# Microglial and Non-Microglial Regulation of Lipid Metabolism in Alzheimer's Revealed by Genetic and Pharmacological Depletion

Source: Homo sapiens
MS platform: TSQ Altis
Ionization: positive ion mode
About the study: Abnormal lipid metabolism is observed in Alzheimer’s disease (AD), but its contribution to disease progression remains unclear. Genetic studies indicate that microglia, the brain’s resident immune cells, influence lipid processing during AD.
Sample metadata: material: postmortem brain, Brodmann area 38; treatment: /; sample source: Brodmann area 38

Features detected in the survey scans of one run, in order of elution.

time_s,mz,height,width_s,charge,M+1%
4,907.7,3.0e5,8,-,-
6,589.4,7.0e5,20,-,-
6,578.5,3.2e5,10,-,-
6,641.8,2.9e5,16,-,-
12,603.6,4.7e5,12,-,-
12,585.6,2.9e5,10,-,-
13,558.1,3.8e5,12,-,-
14,716.7,4.1e5,10,-,-
14,614.1,3.4e5,8,-,-
15,636.1,4.0e5,8,-,-
15,522.3,3.2e5,21,-,-
15,552.9,2.9e5,8,-,-
16,644.0,3.7e5,10,-,-
17,645.5,7.3e5,11,-,-
17,596.7,3.4e5,9,-,-
18,556.5,4.0e5,29,-,-
19,717.8,4.5e5,7,-,-
19,552.4,3.0e5,7,-,-
19,563.0,3.0e5,11,-,-
19,560.7,2.8e5,8,-,-
20,597.9,2.7e5,19,-,-
21,583.2,3.0e5,25,-,-
22,550.0,4.3e5,3,-,-
22,557.4,4.0e5,7,-,-
22,639.6,3.7e5,10,-,-
22,629.9,3.6e5,9,-,-
22,630.6,3.4e5,10,-,-
30,690.5,6.4e5,4,-,-
32,625.3,4.4e5,18,-,-
32,724.2,4.3e5,8,-,-
32,969.6,3.0e5,20,1,77
33,649.2,3.2e5,21,-,-
33,706.7,3.1e5,13,-,-
33,870.4,2.7e5,14,-,-
34,565.3,9.4e5,28,-,-
34,632.6,5.7e5,23,-,-
34,550.3,4.6e5,15,-,-
34,914.1,3.7e5,7,-,-
34,841.9,3.7e5,6,-,-
35,526.0,3.6e5,9,-,-
35,551.1,3.5e5,10,-,-
35,580.3,3.5e5,11,-,-
35,622.3,3.3e5,279,-,-
35,587.8,3.3e5,11,-,-
35,700.1,3.3e5,17,-,-
35,596.9,3.1e5,13,-,-
35,721.0,3.0e5,17,-,-
35,576.8,3.0e5,10,-,-
35,603.7,3.0e5,11,-,-
35,509.2,2.9e5,30,-,-
35,519.2,2.7e5,11,-,-
36,866.6,5.1e5,5,-,-
36,615.6,4.6e5,15,-,-
36,607.3,4.3e5,20,1,41
36,538.3,3.4e5,30,-,-
36,550.1,3.2e5,12,-,-
36,555.3,3.1e5,20,-,-
36,622.7,2.9e5,15,-,-
36,557.1,2.8e5,8,-,-
37,957.8,4.5e5,13,-,-
37,596.3,4.0e5,31,-,-
37,678.2,3.4e5,13,-,-
37,620.9,3.3e5,10,-,-
37,745.1,3.1e5,7,-,-
37,687.7,3.0e5,12,-,-
37,655.0,2.8e5,9,-,-
37,718.0,2.8e5,288,-,-
38,700.8,4.0e5,6,-,-
38,631.8,3.6e5,10,-,-
38,661.2,3.4e5,18,-,-
38,673.4,3.3e5,5,-,-
38,642.5,2.7e5,7,-,-
39,512.3,6.0e5,17,1,49
39,666.5,4.2e5,14,-,-
39,838.2,3.3e5,9,-,-
39,636.0,3.0e5,24,-,-
39,553.6,2.8e5,18,-,-
40,757.6,5.0e5,273,-,-
40,579.4,4.6e5,16,-,-
40,601.1,4.6e5,24,-,-
40,777.8,4.2e5,10,-,-
40,578.4,4.1e5,17,-,-
40,671.2,3.3e5,13,-,-
40,643.1,2.9e5,12,-,-
40,836.1,2.9e5,10,-,-
40,717.1,2.7e5,14,-,-
41,675.2,4.7e5,12,-,-
41,879.5,4.0e5,21,-,-
41,581.5,3.3e5,13,-,-
41,665.6,3.0e5,16,-,-
42,542.3,4.7e5,5,-,-
42,636.9,3.3e5,27,-,-
42,540.9,3.2e5,11,-,-
42,865.8,2.9e5,23,-,-
42,896.7,2.7e5,10,-,-
43,677.6,3.4e5,265,-,-
43,582.9,2.7e5,8,-,-
44,711.4,1.1e6,12,-,-
44,629.4,3.8e5,14,-,-
44,551.9,3.4e5,19,-,-
44,657.1,2.9e5,29,-,-
45,597.3,3.8e5,19,-,-
45,621.2,3.7e5,27,-,-
45,599.1,3.3e5,22,-,-
45,990.7,3.0e5,16,-,-
45,547.2,2.9e5,6,-,-
45,928.9,2.7e5,278,-,-
46,566.3,6.5e5,22,-,-
46,665.2,3.9e5,19,1,63
46,822.2,3.2e5,14,-,-
46,691.1,3.1e5,19,-,-
47,670.4,6.0e5,14,-,-
47,673.0,3.5e5,9,-,-
47,617.1,3.4e5,8,-,-
47,664.0,2.9e5,19,-,-
47,516.3,2.8e5,30,-,-
47,633.1,2.8e5,7,-,-
47,609.6,2.8e5,11,-,-
48,675.4,3.7e5,9,-,-
48,601.5,3.6e5,271,-,-
48,698.8,3.4e5,11,-,-
48,872.8,3.0e5,9,-,-
48,641.2,2.9e5,294,-,-
48,606.0,2.9e5,9,-,-
48,613.7,2.8e5,34,-,-
48,900.9,2.7e5,15,-,-
49,651.2,7.3e5,22,-,-
49,708.6,5.8e5,275,-,-
49,536.3,4.7e5,30,-,-
49,688.9,3.5e5,273,-,-
49,619.2,3.1e5,264,-,-
49,641.6,2.8e5,23,-,-
50,525.1,6.4e5,29,-,-
50,663.5,5.7e5,256,-,-
50,718.9,3.5e5,14,-,-
50,589.5,2.9e5,14,-,-
50,709.2,2.8e5,8,-,-
51,955.2,3.5e5,259,-,-
51,954.7,3.0e5,7,-,-
51,603.7,2.8e5,5,-,-
51,675.8,2.7e5,7,-,-
52,722.5,6.1e5,264,-,-
52,639.5,5.3e5,256,-,-
52,714.0,4.0e5,269,-,-
52,746.0,3.0e5,11,-,-
52,667.1,2.8e5,257,-,-
52,590.5,2.7e5,9,-,-
53,595.3,1.1e6,4,-,-
53,594.3,7.2e5,11,-,-
53,572.3,3.5e5,13,-,-
53,626.6,3.0e5,13,-,-
53,583.3,2.8e5,9,-,-
53,963.9,2.7e5,259,-,-
53,656.0,2.7e5,23,-,-
54,661.6,5.1e5,10,-,-
54,728.5,3.4e5,15,-,-
54,850.1,3.3e5,7,-,-
54,915.4,3.3e5,264,-,-
54,702.5,3.2e5,270,-,-
54,703.3,2.7e5,257,-,-
55,930.9,1.3e6,15,-,-
55,615.4,4.4e5,306,-,-
55,664.6,4.4e5,279,-,-
55,703.8,3.9e5,291,-,-
55,705.7,3.7e5,270,-,-
55,862.8,3.3e5,6,-,-
55,598.6,3.3e5,7,-,-
55,652.1,3.2e5,251,-,-
55,581.2,3.0e5,28,-,-
55,671.9,2.9e5,7,-,-
56,723.5,7.8e5,280,-,-
56,650.1,3.5e5,256,-,-
56,647.2,3.4e5,253,-,-
56,675.0,3.2e5,251,-,-
57,750.0,3.9e5,11,-,-
57,916.6,3.4e5,263,-,-
57,916.1,2.8e5,251,-,-
57,887.5,2.7e5,270,-,-
58,643.6,9.1e5,7,-,-
58,642.6,5.7e5,8,-,-
58,707.2,3.5e5,4,-,-
58,662.6,3.5e5,283,-,-
58,621.5,3.3e5,263,-,-
58,715.8,3.3e5,279,-,-
58,620.5,3.1e5,275,-,-
58,590.9,2.8e5,6,-,-
58,892.0,2.7e5,24,-,-
59,709.1,4.3e5,244,-,-
59,631.0,4.1e5,254,-,-
59,689.9,3.2e5,264,-,-
59,648.6,3.1e5,291,-,-
59,923.8,2.7e5,256,1,86
60,745.6,3.2e5,264,-,-
301,775.3,5.1e5,253,-,-
301,853.6,4.3e5,287,-,-
301,655.5,3.6e5,250,-,-
301,907.4,3.5e5,261,-,-
301,648.2,2.9e5,262,-,-
301,643.0,2.9e5,250,-,-
302,674.1,5.1e5,266,-,-
